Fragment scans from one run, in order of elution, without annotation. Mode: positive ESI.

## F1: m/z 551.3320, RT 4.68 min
strong (>30%): 551.330
medium (5-30%): 89.055 133.083 177.111 221.137 548.317
weak (<5%): 121.063 124.078 144.075 155.095 165.090 166.087 188.101 199.122 210.115 243.151 265.164 283.173 349.186 393.212 437.234 481.262 495.276 525.289 539.309 540.325 548.825 549.338

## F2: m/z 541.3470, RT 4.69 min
strong (>30%): 541.346
medium (5-30%): 89.055 133.083 177.111
weak (<5%): 85.097 87.039 124.078 134.087 144.075 155.096 163.074 166.090 175.096 188.103 199.124 221.139 239.150 283.177 327.201 371.227 495.281 525.289 530.361 530.853 538.338 538.844 539.314 539.414

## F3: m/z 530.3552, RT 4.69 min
strong (>30%): 89.055 133.083 166.087 177.110 525.287
medium (5-30%): 85.096 144.073 165.091 183.170 188.100 199.125 210.116 221.138 232.128 239.148 265.165 327.197 349.185 393.212 437.241 438.232 451.248 481.262 482.263 495.276 526.981 527.315 527.822

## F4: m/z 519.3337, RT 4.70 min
strong (>30%): 517.371 519.333
medium (5-30%): 133.083
weak (<5%): 89.055 177.110 516.323 516.827

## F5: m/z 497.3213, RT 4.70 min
strong (>30%): 497.320
medium (5-30%): 89.055 133.083 177.111
weak (<5%): 85.096 97.096 134.087 155.097 166.087 188.101 199.125 221.138 239.146 265.161 283.172 327.201 371.228 451.251 486.331 494.311 494.812 495.310 495.388

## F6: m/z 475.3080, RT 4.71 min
strong (>30%): 473.345 475.307
medium (5-30%): 89.055 133.083 177.111
weak (<5%): 472.298 472.801

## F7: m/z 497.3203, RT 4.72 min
strong (>30%): 497.319
medium (5-30%): 89.055 133.083
weak (<5%): 87.039 155.098 177.111 221.138 265.166 283.169 327.199 437.238 481.258 486.322 494.310 494.814 495.285 495.312 495.386

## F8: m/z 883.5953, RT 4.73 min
strong (>30%): 883.595
weak (<5%): 879.644 880.642

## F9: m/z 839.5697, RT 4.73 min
strong (>30%): 839.569
weak (<5%): 835.621

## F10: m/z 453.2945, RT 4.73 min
strong (>30%): 453.293
medium (5-30%): 89.055 133.083
weak (<5%): 80.049 83.081 87.040 102.062 124.077 131.068 134.086 155.097 177.110 195.120 221.137 239.146 283.176 415.260 450.283 450.787 451.255 451.291 451.359 451.785

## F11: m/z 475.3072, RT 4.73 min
strong (>30%): 473.345 475.307
weak (<5%): 133.083 472.299 472.798

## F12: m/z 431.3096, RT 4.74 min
strong (>30%): 429.320
medium (5-30%): 89.055 133.083
weak (<5%): 177.110 428.775

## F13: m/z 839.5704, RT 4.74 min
strong (>30%): 839.570
weak (<5%): 835.618 836.618

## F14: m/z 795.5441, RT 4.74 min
strong (>30%): 795.544

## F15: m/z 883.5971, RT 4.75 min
strong (>30%): 883.596
weak (<5%): 879.633

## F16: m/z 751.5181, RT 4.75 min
strong (>30%): 751.517
weak (<5%): 749.495

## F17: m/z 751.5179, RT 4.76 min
strong (>30%): 751.518

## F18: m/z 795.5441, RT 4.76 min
strong (>30%): 795.544

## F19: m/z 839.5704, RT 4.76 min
strong (>30%): 839.570
weak (<5%): 835.612 837.552

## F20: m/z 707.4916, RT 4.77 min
strong (>30%): 707.491
weak (<5%): 707.366

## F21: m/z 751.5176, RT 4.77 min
strong (>30%): 751.518
weak (<5%): 751.388

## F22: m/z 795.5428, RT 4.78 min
strong (>30%): 795.544
weak (<5%): 793.532

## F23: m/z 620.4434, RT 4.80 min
strong (>30%): 620.443
weak (<5%): 540.006

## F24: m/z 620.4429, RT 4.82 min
strong (>30%): 620.443
weak (<5%): 540.007

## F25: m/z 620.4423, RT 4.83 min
strong (>30%): 620.443
weak (<5%): 540.007 558.021 617.424

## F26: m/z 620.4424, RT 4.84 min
strong (>30%): 620.442
weak (<5%): 540.004

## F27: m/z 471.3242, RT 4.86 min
strong (>30%): 89.055 133.082 166.087 177.111 261.132 393.210 407.230 451.250
medium (5-30%): 87.039 91.071 97.096 103.069 111.112 134.083 144.075 147.099 173.095 188.099 199.126 210.118 217.111 221.140 305.155 319.169 349.178 363.197 408.224 437.237

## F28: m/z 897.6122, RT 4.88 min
strong (>30%): 897.611
weak (<5%): 531.392 893.674

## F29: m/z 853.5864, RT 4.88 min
strong (>30%): 853.585

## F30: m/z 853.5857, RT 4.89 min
strong (>30%): 853.585
weak (<5%): 177.108 849.637

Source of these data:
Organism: Homo sapiens
Instrument: maXis
Clinical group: healthy
Material: skin
Data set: DrugMetabolism
Keywords: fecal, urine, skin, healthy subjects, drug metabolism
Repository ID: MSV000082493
